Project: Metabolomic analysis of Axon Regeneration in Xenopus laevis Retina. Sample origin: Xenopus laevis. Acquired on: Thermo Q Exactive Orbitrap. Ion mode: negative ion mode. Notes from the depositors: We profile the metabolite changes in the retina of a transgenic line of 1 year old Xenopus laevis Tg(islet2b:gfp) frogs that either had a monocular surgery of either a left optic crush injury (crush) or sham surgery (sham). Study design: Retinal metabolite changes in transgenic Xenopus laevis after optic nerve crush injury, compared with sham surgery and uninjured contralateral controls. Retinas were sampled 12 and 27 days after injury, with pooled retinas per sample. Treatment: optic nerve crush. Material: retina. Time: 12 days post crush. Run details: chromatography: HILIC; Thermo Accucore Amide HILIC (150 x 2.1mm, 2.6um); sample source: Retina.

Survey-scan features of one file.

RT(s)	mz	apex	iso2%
261	119.034	1.7e5	-
261	90.963	1.5e5	-
261	90.952	1.3e5	-
261	993.595	8.8e4	-
261	102.956	8.7e4	-
261	133.013	8.3e4	-
261	128.976	7.2e4	-
262	129.055	4.0e5	-
262	125.023	3.2e5	-
262	192.051	1.5e5	-
262	94.989	1.5e5	-
262	181.081	7.6e4	-
262	993.556	7.0e4	-
263	177.844	1.5e5	-
263	169.873	7.8e4	-
263	992.655	6.8e4	-
265	123.901	4.0e5	-
265	68.994	1.3e5	-
265	202.802	1.2e5	-
265	178.977	9.3e4	-
265	145.013	7.7e4	-
265	105.959	7.5e4	-
266	789.443	1.2e5	-
266	219.090	6.2e4	-
266	72.992	4.8e4	-
268	195.805	1.5e5	-
268	250.111	1.3e5	-
269	186.071	1.6e5	-
269	91.041	1.2e5	-
269	90.917	7.4e4	-
269	91.052	6.9e4	-
269	224.077	4.6e4	-
270	87.715	1.3e5	-
270	143.034	1.3e5	-
270	138.979	1.2e5	-
270	87.718	1.1e5	-
271	126.935	1.7e5	-
271	90.518	1.2e5	-
271	133.040	1.0e5	-
271	83.024	8.2e4	-
272	157.010	6.2e4	-
273	129.018	9.4e4	-
273	162.835	7.6e4	-
273	158.081	7.6e4	-
273	83.974	7.4e4	-
274	261.813	9.8e4	-
274	130.050	8.1e4	-
274	174.088	5.7e4	-
274	206.840	4.7e4	-
275	174.045	2.4e5	-
275	195.106	1.4e5	-
275	160.022	1.0e5	-
275	101.023	9.8e4	-
275	91.491	9.4e4	-
275	245.947	5.2e4	-
276	169.833	2.3e5	-
276	176.042	1.5e5	-
276	87.717	1.3e5	-
276	124.990	9.2e4	-
276	165.893	8.2e4	-
276	138.920	7.4e4	-
277	82.953	4.8e5	-
277	184.074	3.8e5	-
277	128.034	5.6e4	-
278	171.860	2.1e5	-
279	142.896	6.8e4	-
280	174.839	2.2e5	-
280	172.091	2.1e5	-
280	131.915	1.9e5	-
280	163.896	1.8e5	-
280	180.892	1.4e5	-
280	173.925	1.2e5	-
280	258.046	9.0e4	-
281	209.068	4.8e5	-
281	91.014	3.6e5	-
281	197.812	2.6e5	-
281	98.023	1.8e5	-
281	172.842	1.6e5	-
281	150.888	1.1e5	-
281	195.050	5.6e4	-
282	91.021	1.8e5	-
282	151.873	1.2e5	-
282	145.930	1.2e5	-
282	789.422	9.7e4	-
282	879.175	5.0e4	-
283	82.953	4.7e5	-
283	167.836	2.6e5	-
283	154.868	2.5e5	-
283	157.862	2.2e5	-
283	171.831	9.5e4	-
283	91.032	8.8e4	-
283	130.956	8.5e4	-
283	158.938	8.5e4	-
283	90.916	7.4e4	-
284	174.955	3.9e5	-
284	181.889	3.2e5	-
284	99.925	3.1e5	-
284	156.865	2.0e5	-
284	130.013	2.0e5	-
284	190.921	1.3e5	-
284	208.934	9.2e4	-
284	127.014	9.1e4	-
284	107.022	8.7e4	-
285	307.990	3.8e5	-
285	142.928	3.0e5	-
285	116.920	2.7e5	-
285	164.101	2.4e5	-
285	194.905	1.4e5	-
285	113.925	1.3e5	-
285	309.987	1.2e5	-
285	114.933	1.1e5	-
285	133.922	1.1e5	-
285	138.889	1.1e5	-
285	182.022	1.0e5	-
285	160.917	9.3e4	-
285	134.046	7.8e4	-
285	991.812	7.1e4	-
285	170.863	6.3e4	-
287	117.927	2.1e5	-
287	87.718	1.2e5	-
287	118.926	6.1e4	-
287	293.176	5.5e4	-
288	90.987	3.8e5	-
288	91.020	2.3e5	-
288	121.013	2.2e5	-
288	789.462	8.6e4	-
289	244.096	3.2e5	-
289	159.844	3.0e5	-
289	136.892	2.5e5	-
289	213.879	1.2e5	-
289	164.926	1.0e5	-
289	90.518	8.9e4	-
289	246.093	6.5e4	-
289	254.125	5.6e4	-
290	87.716	2.0e5	-
290	197.801	1.3e5	-
290	215.138	9.3e4	-
290	117.918	8.4e4	-
291	181.081	6.8e4	-
292	203.798	3.3e5	-
292	203.844	2.7e5	-
292	223.849	2.7e5	-
292	163.846	2.7e5	-
292	161.849	2.4e5	-
292	197.812	1.9e5	-
292	236.096	1.6e5	-
292	222.080	1.6e5	-
292	439.684	1.6e5	-
292	156.056	1.3e5	-
292	265.851	1.3e5	-
292	411.653	9.4e4	-
292	415.647	7.9e4	-
292	119.993	6.1e4	-
293	256.049	4.2e5	-
293	249.942	3.5e5	-
293	155.873	3.1e5	-
293	182.896	2.9e5	-
293	188.932	2.8e5	-
293	235.083	2.3e5	-
293	441.681	2.2e5	-
293	612.331	2.2e5	-
293	145.941	2.0e5	-
293	524.278	1.8e5	-
293	211.830	1.3e5	-
293	443.678	1.3e5	-
293	87.720	1.3e5	-
293	203.947	1.2e5	-
293	142.896	9.6e4	-
293	191.928	9.0e4	-
293	171.870	7.4e4	-
293	129.029	5.1e4	-
293	305.963	4.8e4	-
294	187.860	3.9e5	-
294	138.859	3.8e5	-
294	258.046	1.7e5	-
294	131.034	1.4e5	-
294	179.841	1.0e5	-
294	87.719	1.0e5	-
294	135.970	9.4e4	-
294	184.886	8.6e4	-
294	206.012	8.2e4	-
294	267.848	8.0e4	-
294	87.719	7.9e4	-
294	206.944	7.5e4	-
294	87.720	6.1e4	-
295	157.870	5.7e4	-
296	168.875	6.8e4	-
297	189.857	3.3e5	-
297	125.899	2.8e5	-
297	125.898	2.2e5	-
297	126.880	1.8e5	-
297	172.083	1.6e5	-
297	165.836	1.5e5	-
297	174.864	1.4e5	-
297	128.877	1.1e5	-
297	162.834	1.0e5	-
297	221.800	9.7e4	-
297	225.796	9.3e4	-
297	223.798	8.5e4	-
297	127.896	7.6e4	-
